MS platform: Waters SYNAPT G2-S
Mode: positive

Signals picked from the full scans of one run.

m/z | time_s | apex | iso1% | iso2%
810.910 | 455 | 6.8e3 | - | -
699.642 | 455 | 6.6e3 | - | -
707.650 | 455 | 6.6e3 | - | -
676.344 | 455 | 6.6e3 | - | -
801.390 | 455 | 6.5e3 | - | -
707.353 | 455 | 6.4e3 | 43 | -
592.306 | 455 | 5.8e3 | - | -
819.077 | 455 | 5.2e3 | - | -
608.311 | 455 | 5.1e3 | - | -
705.355 | 455 | 4.8e3 | - | -
699.786 | 455 | 4.6e3 | - | -
585.298 | 455 | 4.3e3 | - | -
552.283 | 455 | 4.3e3 | - | -
707.929 | 455 | 4.0e3 | - | -
610.311 | 455 | 3.5e3 | - | -
832.413 | 455 | 3.1e3 | - | -
676.917 | 455 | 3.0e3 | - | -
767.367 | 455 | 3.0e3 | - | -
618.312 | 455 | 3.0e3 | - | -
745.382 | 455 | 2.7e3 | - | -
713.358 | 455 | 2.3e3 | - | -
692.324 | 455 | 2.3e3 | - | -
689.350 | 458 | 8.1e3 | - | -
694.638 | 458 | 5.8e3 | - | -
694.353 | 458 | 4.7e3 | - | -
641.320 | 458 | 4.5e3 | - | -
764.362 | 458 | 3.0e3 | - | -
707.367 | 458 | 2.9e3 | - | -
598.301 | 458 | 2.8e3 | - | -
711.347 | 458 | 2.8e3 | - | -
813.417 | 458 | 2.7e3 | - | -
525.274 | 458 | 2.6e3 | - | -
647.314 | 458 | 2.4e3 | - | -
657.336 | 463 | 6.6e3 | 41 | -
702.069 | 463 | 5.6e3 | - | -
574.288 | 463 | 5.5e3 | - | -
606.822 | 463 | 5.4e3 | - | -
680.616 | 463 | 5.4e3 | - | -
718.351 | 463 | 3.6e3 | - | -
819.404 | 463 | 3.6e3 | - | -
723.354 | 463 | 3.4e3 | - | -
571.294 | 463 | 3.2e3 | - | -
689.335 | 463 | 2.8e3 | - | -
665.339 | 463 | 2.8e3 | - | -
673.331 | 463 | 2.2e3 | - | -
677.775 | 467 | 8.8e3 | - | -
790.402 | 467 | 7.4e3 | - | -
680.901 | 467 | 7.2e3 | - | -
790.236 | 467 | 7.1e3 | - | -
682.355 | 467 | 6.2e3 | - | -
668.336 | 467 | 6.1e3 | 38 | -
703.358 | 467 | 5.8e3 | - | -
848.396 | 467 | 5.6e3 | - | -
732.938 | 467 | 4.9e3 | - | -
618.813 | 467 | 4.7e3 | - | -
630.328 | 467 | 4.7e3 | - | -
645.320 | 467 | 4.4e3 | - | -
746.379 | 467 | 4.3e3 | - | -
566.602 | 467 | 4.2e3 | - | -
837.403 | 467 | 4.2e3 | - | -
608.302 | 467 | 3.7e3 | - | -
823.413 | 467 | 3.3e3 | - | -
603.309 | 467 | 3.0e3 | - | -
656.341 | 467 | 3.0e3 | - | -
715.784 | 467 | 3.0e3 | - | -
641.312 | 472 | 7.9e3 | - | -
580.302 | 472 | 4.1e3 | - | -
737.367 | 472 | 3.8e3 | - | -
738.344 | 472 | 3.4e3 | - | -
686.336 | 472 | 3.0e3 | - | -
726.348 | 472 | 2.8e3 | - | -
709.353 | 472 | 2.6e3 | - | -
656.313 | 472 | 2.5e3 | - | -
734.367 | 472 | 2.3e3 | - | -
565.794 | 476 | 8.2e3 | - | -
711.374 | 476 | 8.2e3 | - | -
646.480 | 476 | 7.7e3 | - | -
754.390 | 476 | 5.0e3 | - | -
681.056 | 476 | 4.7e3 | - | -
646.330 | 476 | 4.2e3 | - | -
609.313 | 476 | 3.5e3 | - | -
807.882 | 476 | 2.3e3 | - | -
718.367 | 479 | 4.1e3 | - | -
778.369 | 479 | 2.9e3 | - | -
840.402 | 479 | 2.6e3 | - | -
797.368 | 479 | 2.3e3 | - | -
695.346 | 484 | 6.4e3 | - | -
682.919 | 484 | 3.6e3 | - | -
736.344 | 484 | 3.1e3 | - | -
776.371 | 484 | 3.1e3 | - | -
681.325 | 484 | 2.6e3 | - | -
687.349 | 488 | 8.2e3 | - | -
791.369 | 488 | 7.8e3 | - | -
755.360 | 488 | 5.5e3 | - | -
649.322 | 488 | 3.9e3 | - | -
827.539 | 488 | 3.9e3 | - | -
239.089 | 488 | 3.8e3 | - | -
749.366 | 488 | 3.0e3 | - | -
835.907 | 488 | 2.9e3 | - | -
133.061 | 488 | 2.7e3 | - | -
737.355 | 488 | 2.6e3 | - | -
700.342 | 488 | 2.4e3 | - | -
800.377 | 488 | 2.2e3 | - | -
730.370 | 493 | 3.6e3 | - | -
729.354 | 493 | 3.2e3 | - | -
741.352 | 493 | 2.4e3 | - | -
728.356 | 493 | 2.4e3 | - | -
772.360 | 493 | 2.0e3 | - | -
664.338 | 493 | 1.8e3 | - | -
841.102 | 497 | 7.9e3 | 103 | -
492.259 | 497 | 5.4e3 | 55 | -
637.321 | 497 | 4.5e3 | - | -
714.349 | 497 | 3.5e3 | - | -
738.354 | 497 | 3.0e3 | - | -
740.358 | 497 | 2.9e3 | - | -
763.383 | 497 | 2.4e3 | - | -
592.312 | 497 | 2.0e3 | - | -
140.068 | 497 | 1.7e3 | - | -
670.761 | 502 | 2.5e3 | - | -
735.355 | 502 | 2.4e3 | - | -
642.314 | 502 | 2.4e3 | - | -
663.306 | 502 | 2.4e3 | - | -
812.393 | 502 | 1.9e3 | - | -
673.360 | 502 | 1.8e3 | - | -
805.396 | 502 | 1.8e3 | - | -
788.402 | 506 | 4.3e3 | - | -
673.333 | 506 | 3.6e3 | - | -
605.317 | 506 | 2.8e3 | - | -
725.355 | 506 | 2.5e3 | - | -
845.381 | 506 | 2.2e3 | - | -
786.367 | 506 | 2.2e3 | - | -
773.358 | 506 | 2.2e3 | - | -
668.340 | 506 | 2.0e3 | - | -
765.375 | 506 | 1.9e3 | - | -
581.314 | 506 | 1.7e3 | - | -
654.324 | 509 | 5.7e3 | - | -
827.344 | 509 | 4.7e3 | - | -
752.383 | 509 | 3.7e3 | - | -
817.395 | 509 | 3.5e3 | - | -
761.358 | 509 | 3.2e3 | - | -
782.377 | 509 | 2.9e3 | - | -
802.377 | 509 | 2.5e3 | - | -
820.385 | 509 | 2.2e3 | - | -
726.371 | 509 | 1.9e3 | - | -
787.362 | 509 | 1.9e3 | - | -
810.373 | 509 | 1.8e3 | - | -
827.139 | 514 | 5.1e3 | - | -
679.311 | 514 | 2.6e3 | - | -
783.382 | 514 | 2.5e3 | - | -
828.377 | 514 | 2.0e3 | - | -
817.416 | 514 | 1.9e3 | - | -
735.335 | 514 | 1.7e3 | - | -
794.366 | 518 | 6.7e3 | - | -
784.386 | 518 | 6.4e3 | - | -
726.333 | 518 | 3.5e3 | - | -
794.647 | 518 | 2.6e3 | - | -
752.354 | 518 | 2.5e3 | - | -
756.382 | 518 | 2.5e3 | - | -
812.382 | 518 | 2.4e3 | - | -
676.337 | 518 | 2.3e3 | - | -
706.337 | 518 | 2.1e3 | - | -
798.365 | 518 | 2.1e3 | - | -
699.348 | 518 | 2.1e3 | - | -
636.321 | 518 | 2.0e3 | - | -
758.875 | 518 | 1.5e3 | - | -
807.375 | 523 | 8.0e3 | 47 | -
766.391 | 523 | 4.6e3 | - | -
714.334 | 523 | 3.6e3 | - | -
770.367 | 523 | 2.9e3 | - | -
771.376 | 523 | 2.7e3 | - | -
816.391 | 523 | 2.7e3 | - | -
632.316 | 523 | 2.6e3 | - | -
757.364 | 523 | 2.5e3 | - | -
783.370 | 523 | 2.3e3 | - | -
734.371 | 523 | 2.3e3 | - | -
833.414 | 523 | 2.2e3 | - | -
413.266 | 523 | 1.5e3 | - | -
826.069 | 527 | 3.4e3 | - | -
666.330 | 527 | 3.3e3 | 65 | -
761.371 | 527 | 2.9e3 | - | -
728.361 | 527 | 2.7e3 | - | -
229.140 | 527 | 2.6e3 | - | -
668.304 | 527 | 2.3e3 | - | -
760.391 | 527 | 2.3e3 | - | -
640.330 | 527 | 2.2e3 | - | -
662.323 | 527 | 2.1e3 | - | -
707.338 | 527 | 1.9e3 | - | -
810.389 | 527 | 1.9e3 | - | -
683.331 | 527 | 1.8e3 | - | -
720.348 | 532 | 4.6e3 | - | -
639.328 | 532 | 3.2e3 | - | -
698.333 | 532 | 3.1e3 | - | -
709.342 | 532 | 2.8e3 | - | -
722.346 | 532 | 2.7e3 | - | -
758.957 | 532 | 2.5e3 | - | -
625.313 | 532 | 2.5e3 | - | -
847.405 | 532 | 2.4e3 | - | -
745.357 | 532 | 2.1e3 | - | -
723.361 | 532 | 2.1e3 | - | -
735.371 | 532 | 2.1e3 | - | -
